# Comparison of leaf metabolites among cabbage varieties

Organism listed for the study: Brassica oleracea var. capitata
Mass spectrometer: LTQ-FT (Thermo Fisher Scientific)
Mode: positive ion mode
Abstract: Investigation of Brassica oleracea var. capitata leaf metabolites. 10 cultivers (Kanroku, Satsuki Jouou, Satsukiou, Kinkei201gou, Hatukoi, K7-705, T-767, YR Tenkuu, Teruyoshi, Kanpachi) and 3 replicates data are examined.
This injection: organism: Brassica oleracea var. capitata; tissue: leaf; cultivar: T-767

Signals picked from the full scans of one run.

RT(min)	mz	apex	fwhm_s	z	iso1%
25.30	235.180	3.4e5	184	1	20
25.42	619.276	8.7e4	11	1	36
25.55	707.217	2.3e5	11	1	37
25.55	948.313	8.2e4	11	1	40
25.76	469.353	5.3e4	24	-	-
25.91	235.180	3.3e5	22	-	-
26.19	236.184	8.0e4	35	-	-
26.44	235.180	3.8e5	74	1	22
26.44	811.418	1.1e5	1865	-	-
26.44	378.039	4.7e4	83	-	-
26.49	469.353	5.7e4	111	-	-
26.52	224.185	5.6e4	15	-	-
26.52	540.946	5.5e4	114	-	-
26.74	737.228	9.8e4	9	1	35
26.74	266.232	5.1e4	32	-	-
27.31	266.232	5.3e4	9	-	-
27.40	378.039	4.5e4	75	-	-
27.58	235.180	3.7e5	35	-	-
27.65	376.042	4.7e4	189	-	-
27.84	379.038	7.2e4	256	-	-
27.98	236.184	8.1e4	84	-	-
28.32	469.353	5.6e4	48	-	-
28.74	235.180	3.7e5	13	-	-
28.99	469.353	5.8e4	40	-	-
29.15	235.180	3.8e5	23	-	-
29.36	235.180	3.8e5	9	1	22
29.50	469.353	6.0e4	76	-	-
29.53	376.042	4.5e4	77	-	-
29.58	380.032	1.5e5	617	-	-
29.61	378.025	7.0e4	929	-	-
29.65	609.269	6.6e4	921	-	-
29.90	266.232	5.8e4	281	-	-
29.93	236.184	8.2e4	26	-	-
30.27	378.039	4.9e4	151	-	-
30.30	236.184	7.8e4	40	-	-
30.61	235.180	3.9e5	147	-	-
30.75	810.899	6.0e4	132	-	-
30.88	236.184	8.5e4	16	-	-
30.99	810.373	6.0e4	1763	-	-
31.13	236.184	8.3e4	17	-	-
31.23	378.039	4.8e4	34	1	17
31.72	236.184	8.0e4	46	-	-
31.75	378.039	5.0e4	32	-	-
32.18	236.184	8.2e4	28	-	-
32.22	469.353	6.8e4	186	1	45
32.22	266.232	5.4e4	98	-	-
32.62	235.180	3.8e5	56	1	21
32.85	378.039	5.0e4	38	-	-
32.92	235.180	3.8e5	10	-	-
33.02	236.184	9.1e4	30	-	-
33.05	379.038	7.8e4	350	-	-
33.22	378.039	4.8e4	28	1	16
33.28	235.180	3.9e5	62	1	22
33.48	380.032	1.5e5	238	-	-
33.81	376.042	5.4e4	256	-	-
33.87	230.248	3.3e5	9	1	15
33.87	464.421	8.0e4	11	1	38
33.87	230.246	6.4e4	11	-	-
33.87	230.244	4.5e4	11	-	-
33.96	230.248	1.1e5	11	-	-
34.06	352.251	1.7e5	11	-	-
34.22	266.232	5.0e4	46	-	-
34.55	266.232	5.1e4	26	-	-
34.68	235.180	4.1e5	30	1	22
34.68	1118.721	2.1e5	814	1	67
34.78	378.039	4.7e4	45	-	-
34.81	469.353	7.8e4	166	-	-
34.91	236.184	9.0e4	41	-	-
35.04	266.232	6.0e4	32	-	-
35.07	380.032	1.6e5	123	-	-
35.17	235.180	4.1e5	37	-	-
35.17	376.042	5.0e4	134	-	-
35.53	379.038	7.6e4	115	-	-
35.63	235.180	3.8e5	10	1	24
35.76	378.039	5.2e4	57	-	-
35.83	235.180	4.0e5	23	-	-
36.05	236.184	8.6e4	23	-	-
36.18	235.180	4.2e5	12	-	-
36.18	379.038	8.3e4	27	-	-
36.18	378.039	5.1e4	39	-	-
36.28	236.184	9.1e4	25	-	-
36.32	380.032	1.7e5	43	-	-
36.32	379.038	7.7e4	34	-	-
36.35	235.180	4.1e5	15	1	19
36.51	404.206	1.7e5	12	-	-
36.51	387.180	1.6e5	12	-	-
36.51	504.259	6.8e4	14	-	-
36.51	995.452	5.3e4	12	1	63
36.51	762.211	4.4e4	10	1	41
36.54	266.232	2.7e5	23	1	14
36.54	249.206	9.7e4	17	-	-
36.54	266.231	7.1e4	17	-	-
36.59	235.180	4.1e5	13	-	-
36.62	639.258	8.0e4	8	1	36
36.64	294.111	6.0e4	7	-	-
36.67	253.084	1.8e6	15	1	12
36.67	476.276	1.3e5	10	-	-
36.70	253.085	7.0e6	10	1	16
36.70	505.164	1.7e6	10	1	38
36.70	253.081	1.2e6	10	1	19
36.70	254.085	1.7e5	14	1	16
36.70	727.362	7.9e4	25	-	-
36.70	861.358	7.5e4	17	1	46
36.73	253.078	8.1e4	12	-	-
36.87	380.032	1.7e5	33	1	17
36.87	266.232	6.7e4	53	-	-
36.90	377.041	1.0e5	823	-	-
36.90	518.322	7.5e4	5	-	-
36.96	378.039	5.7e4	53	-	-
36.98	235.180	4.3e5	24	1	23
36.98	518.324	2.6e5	8	1	20
37.19	235.180	4.2e5	13	-	-
37.26	476.277	9.1e4	9	1	42
37.58	518.323	3.2e5	12	1	22
37.82	235.180	4.8e5	16	1	18
37.82	235.176	8.2e4	18	-	-
37.82	266.232	5.4e4	53	-	-
37.85	810.899	5.2e4	112	-	-
37.88	379.038	8.8e4	89	-	-
37.88	609.291	5.5e4	222	-	-
37.88	376.042	5.2e4	91	-	-
37.97	235.180	4.5e5	11	1	23
38.18	235.180	4.5e5	12	1	22
38.21	1120.727	4.9e4	400	-	-
38.21	376.042	4.8e4	19	-	-
38.41	235.180	4.3e5	12	-	-
38.47	540.612	1.4e5	559	-	-
38.59	236.184	9.6e4	26	-	-
38.62	378.039	5.4e4	23	-	-
38.91	478.292	1.2e5	11	1	38
38.91	266.232	4.4e4	34	-	-
38.97	380.032	1.8e5	131	1	23
39.03	235.180	4.6e5	37	1	22
39.03	551.351	4.5e4	26	-	-
39.06	1119.725	1.3e5	749	-	-
39.15	235.180	4.5e5	9	1	22
39.31	520.339	1.9e5	13	-	-
39.33	378.039	5.5e4	18	1	17
39.39	376.042	5.2e4	66	-	-
39.52	478.292	1.2e5	7	1	43
39.58	235.180	4.6e5	36	1	22
39.61	540.946	9.0e4	196	-	-
39.69	235.176	8.0e4	36	-	-
39.82	380.032	1.8e5	46	-	-
39.94	266.232	4.9e4	80	-	-
39.97	235.180	4.6e5	14	1	23
39.97	520.339	3.0e5	12	1	25
39.97	1118.722	1.8e5	916	-	-
40.03	378.035	6.1e5	939	1	16
40.12	235.180	4.4e5	8	1	24
40.18	376.043	5.1e4	11	-	-
40.21	378.040	5.5e4	9	-	-
40.27	469.353	5.7e4	109	-	-
40.39	778.538	2.0e5	224	1	52
40.42	599.409	5.1e4	12	1	44
40.56	432.238	4.8e5	13	1	21
40.56	415.211	4.6e5	11	1	21
40.56	380.032	1.7e5	13	-	-
40.56	532.290	1.4e5	13	1	38
40.56	846.443	1.1e5	10	1	58
40.56	1023.484	1.1e5	13	1	61
40.56	790.242	1.1e5	13	1	42
40.56	415.207	7.0e4	10	-	-
40.56	649.384	5.1e4	13	1	55
40.59	235.180	4.8e5	38	1	21
40.79	236.184	1.0e5	48	-	-
40.93	380.032	1.9e5	26	1	18
41.08	235.180	4.8e5	18	1	22
41.22	380.032	1.8e5	14	-	-
41.22	236.184	1.1e5	42	-	-
41.22	540.946	1.0e5	75	-	-
41.25	378.035	6.3e5	31	-	-
41.25	235.180	5.2e5	17	1	18
41.28	609.291	5.4e4	205	-	-
41.31	454.292	2.8e5	12	1	28
41.39	376.042	5.3e4	23	-	-
41.84	235.180	5.2e5	35	-	-
41.84	810.398	6.6e4	472	-	-
41.87	496.339	3.1e5	13	1	24
41.92	540.612	1.4e5	209	-	-
41.92	376.042	6.9e4	26	-	-
41.92	338.341	5.6e4	87	1	30
41.92	541.281	4.7e4	17	-	-
42.07	235.180	4.8e5	9	-	-
42.10	235.176	8.0e4	42	-	-
42.19	236.184	1.2e5	16	-	-
42.24	380.032	1.9e5	72	-	-
42.30	235.180	5.1e5	16	-	-
42.30	469.353	4.7e4	92	-	-
42.33	540.946	9.6e4	233	-	-
42.39	480.308	7.8e4	14	1	21
42.45	376.042	5.4e4	17	-	-
42.47	1101.695	1.6e5	1803	-	-
42.86	379.038	9.2e4	168	-	-
42.89	236.184	1.1e5	49	-	-
42.95	380.032	1.9e5	32	-	-
42.95	522.355	7.9e4	19	1	31
43.09	235.180	4.9e5	11	-	-
43.09	380.032	1.9e5	16	-	-
43.27	236.184	1.1e5	20	-	-
43.45	380.032	1.8e5	28	-	-
43.51	236.184	1.2e5	41	-	-
43.59	380.032	1.9e5	14	-	-
43.62	235.180	5.3e5	28	-	-
43.62	1102.699	1.1e5	1759	-	-
43.68	377.041	1.2e5	438	1	5
43.74	1018.594	5.1e4	13	1	51
43.89	380.032	2.0e5	11	1	20
43.92	469.353	4.5e4	67	-	-
43.95	235.180	5.3e5	37	-	-
43.98	380.032	2.0e5	32	-	-
43.98	379.038	9.7e4	80	-	-
44.39	376.043	5.3e4	12	-	-
44.54	378.035	6.7e5	197	-	-
44.54	380.032	1.9e5	9	1	19
44.60	235.180	5.4e5	30	1	21
44.60	540.612	1.2e5	244	1	11
44.77	236.184	1.1e5	5	-	-
44.95	954.615	2.0e5	62	1	53
44.95	614.485	6.5e4	57	-	-
44.98	380.032	2.0e5	9	1	17
45.07	235.180	5.5e5	22	-	-
45.07	613.482	2.0e5	62	-	-
45.10	775.536	6.2e4	57	-	-
45.26	235.180	5.3e5	21	-	-
45.35	378.035	6.6e5	47	-	-
45.49	380.032	2.0e5	30	1	21
45.66	380.032	2.0e5	12	-	-
45.66	828.511	4.9e4	14	1	49
45.69	376.043	7.2e4	16	-	-
45.81	236.184	1.3e5	61	-	-
45.84	380.032	2.0e5	15	1	17
45.87	716.567	6.4e4	57	1	35
46.06	378.035	6.6e5	52	-	-
46.06	235.180	5.6e5	23	-	-
46.06	377.041	1.3e5	158	-	-
46.25	380.032	2.1e5	20	-	-
46.30	235.180	5.8e5	38	1	2
46.30	376.034	1.4e5	2052	-	-
46.30	554.176	7.0e4	303	-	-
46.36	378.035	7.2e5	16	1	14
46.39	236.184	1.2e5	15	-	-
46.52	236.184	1.2e5	15	-	-
46.55	380.032	2.1e5	10	1	21
46.58	378.035	7.0e5	12	-	-
46.66	380.032	2.0e5	7	1	21
46.74	380.032	2.0e5	10	1	21
46.83	235.180	5.1e5	7	-	-
46.91	378.035	6.9e5	13	-	-
46.94	380.032	2.0e5	8	-	-
46.99	235.180	5.5e5	10	1	22
47.02	378.035	7.0e5	11	-	-
47.02	540.946	9.0e4	156	-	-
47.23	378.035	6.9e5	11	1	15
47.42	235.180	5.9e5	11	-	-
47.42	380.032	2.1e5	34	1	21
47.42	1123.715	4.5e4	11	-	-
47.56	378.035	7.3e5	16	-	-
47.58	235.180	5.8e5	8	-	-
47.58	376.043	6.8e4	11	-	-
47.69	380.032	2.1e5	11	-	-
47.69	856.543	5.0e4	13	1	53
47.91	380.032	2.2e5	21	-	-
47.91	377.041	1.5e5	89	-	-
48.04	378.035	7.4e5	32	1	15
48.07	235.180	5.8e5	29	1	23
48.20	378.035	7.3e5	6	-	-
48.28	378.035	7.5e5	15	1	14
48.28	235.180	5.6e5	17	1	22
48.28	376.043	7.6e4	23	-	-
48.28	540.946	6.8e4	129	-	-
48.42	1123.715	4.7e4	8	-	-
48.51	236.184	1.3e5	20	-	-
48.54	380.032	2.3e5	12	-	-
48.65	717.571	9.1e4	46	-	-
48.71	378.035	7.7e5	15	-	-
48.71	380.032	2.2e5	17	-	-
48.71	1123.715	5.6e4	12	-	-
48.73	235.180	5.8e5	19	-	-
48.73	377.041	1.4e5	24	-	-
48.85	378.035	7.5e5	20	-	-
48.85	716.567	2.3e5	54	-	-
48.99	236.184	1.3e5	36	-	-
49.02	1123.715	5.7e4	33	-	-
49.16	235.180	5.7e5	20	1	3
49.16	726.344	5.6e4	103	-	-
49.19	378.035	7.4e5	23	-	-
49.19	380.032	2.2e5	18	1	21
49.21	376.043	7.2e4	7	1	19
49.37	380.032	2.2e5	11	-	-
49.40	376.043	7.3e4	6	-	-
49.45	377.041	1.5e5	38	-	-
49.61	381.035	4.6e4	8	-	-
49.64	235.180	6.2e5	26	-	-
49.67	628.194	8.2e4	345	-	-
49.69	376.042	7.9e4	47	-	-
49.75	236.184	1.3e5	10	-	-
49.87	378.035	7.9e5	52	-	-
49.87	235.180	6.2e5	14	-	-
49.87	377.041	1.6e5	39	-	-
49.90	380.032	2.3e5	41	1	20
49.95	764.515	4.6e4	37	1	53
49.98	764.531	3.9e5	32	1	52
49.98	1355.779	6.8e4	32	1	71
50.01	585.451	2.8e5	26	1	37
50.04	747.505	1.1e5	26	1	49
50.04	764.492	5.4e4	34	1	48
50.10	235.180	6.1e5	12	-	-
50.10	769.487	9.2e4	37	1	47
50.19	380.032	2.3e5	28	1	20
50.19	379.038	1.2e5	100	-	-
50.31	236.184	1.4e5	87	-	-
50.34	986.604	5.5e4	22	1	70
50.43	308.000	4.4e4	44	-	-
50.46	378.035	7.9e5	11	-	-
50.46	381.035	5.1e4	24	-	-
50.55	732.562	1.0e6	32	-	-
50.55	734.569	7.9e4	28	1	15
50.60	732.529	1.2e5	30	-	-
50.60	1464.122	4.8e4	19	1	75
50.66	378.035	8.4e5	38	-	-
50.66	733.566	4.2e5	30	-	-
50.66	732.579	8.5e4	26	-	-
50.66	1065.638	5.7e4	312	-	-
50.66	540.612	5.2e4	41	-	-
50.78	235.180	6.4e5	19	-	-
50.81	379.038	1.2e5	50	-	-
50.90	236.184	1.1e5	9	-	-
50.95	380.032	2.4e5	28	-	-
50.95	1124.721	5.9e4	70	-	-
51.04	235.180	6.4e5	8	-	-
51.06	609.270	5.2e4	55	-	-
51.06	1105.668	4.6e4	308	1	67
51.09	768.563	4.5e4	20	-	-
51.23	235.180	6.8e5	24	-	-
51.26	376.038	1.1e6	957	1	16
51.26	380.032	2.6e5	19	1	19
51.26	336.326	8.5e4	14	-	-
51.37	796.521	6.8e4	12	1	51
51.43	376.038	1.0e6	92	-	-
51.43	381.035	6.5e4	43	-	-
51.43	308.000	4.6e4	29	-	-
51.49	732.529	8.5e4	33	1	39
51.55	732.562	7.6e5	35	1	40
51.55	236.184	1.3e5	10	-	-
51.63	235.180	6.3e5	12	-	-
51.72	377.041	1.7e5	14	-	-
51.72	308.000	4.9e4	17	-	-
51.81	380.032	2.6e5	78	-	-
51.90	391.284	4.5e4	7	-	-
51.95	236.184	1.6e5	142	-	-
51.95	379.038	1.2e5	32	-	-
52.06	796.521	8.3e4	9	1	53
52.16	377.041	1.6e5	43	-	-
52.16	236.184	1.3e5	13	-	-
52.16	391.284	1.2e5	21	-	-
52.16	376.043	8.8e4	114	-	-
52.16	1124.721	7.0e4	20	-	-
52.16	381.035	5.4e4	81	-	-
52.22	1124.609	8.5e4	342	-	-
52.25	956.631	1.6e5	30	1	60
52.25	961.586	5.1e4	34	1	67
52.31	379.038	1.1e5	32	-	-
52.36	235.180	6.4e5	12	-	-
52.50	1123.679	1.2e6	393	1	66
52.58	377.041	1.4e5	6	-	-
52.60	1125.686	2.8e5	384	-	-
52.60	702.214	5.2e4	193	-	-
52.63	236.184	1.4e5	11	-	-
52.68	726.344	5.7e4	9	-	-
52.75	607.268	1.4e5	24	1	39
52.75	607.281	9.0e4	18	-	-
52.78	629.273	6.0e4	24	1	22
52.78	724.371	6.0e4	24	-	-
52.80	607.291	1.3e6	26	1	43
52.88	236.184	1.4e5	29	-	-
52.88	1140.657	1.1e5	564	1	41
52.90	377.041	1.5e5	51	-	-
52.98	236.184	1.3e5	6	-	-
53.00	794.578	5.6e4	27	-	-
53.03	378.035	7.0e5	9	-	-
53.03	235.165	4.4e4	18	-	-
53.05	728.366	6.1e4	418	-	-
53.18	235.180	6.1e5	12	-	-
53.31	1139.654	1.4e5	579	-	-
53.31	1126.689	7.5e4	330	-	-
53.36	378.035	7.1e5	27	1	14
53.36	235.180	6.1e5	17	1	23
53.38	726.360	8.1e5	466	1	36
53.38	235.165	5.5e4	6	-	-
53.46	726.326	9.5e4	464	1	39
53.51	380.032	2.1e5	8	1	21
53.51	495.114	4.7e4	105	-	-
53.64	236.184	1.4e5	28	-	-
53.71	235.180	6.0e5	14	-	-
53.74	380.032	2.2e5	22	-	-
53.77	378.035	7.1e5	22	-	-
53.77	377.041	1.4e5	36	-	-
53.82	824.552	8.4e4	18	1	54
53.82	381.035	4.4e4	31	-	-
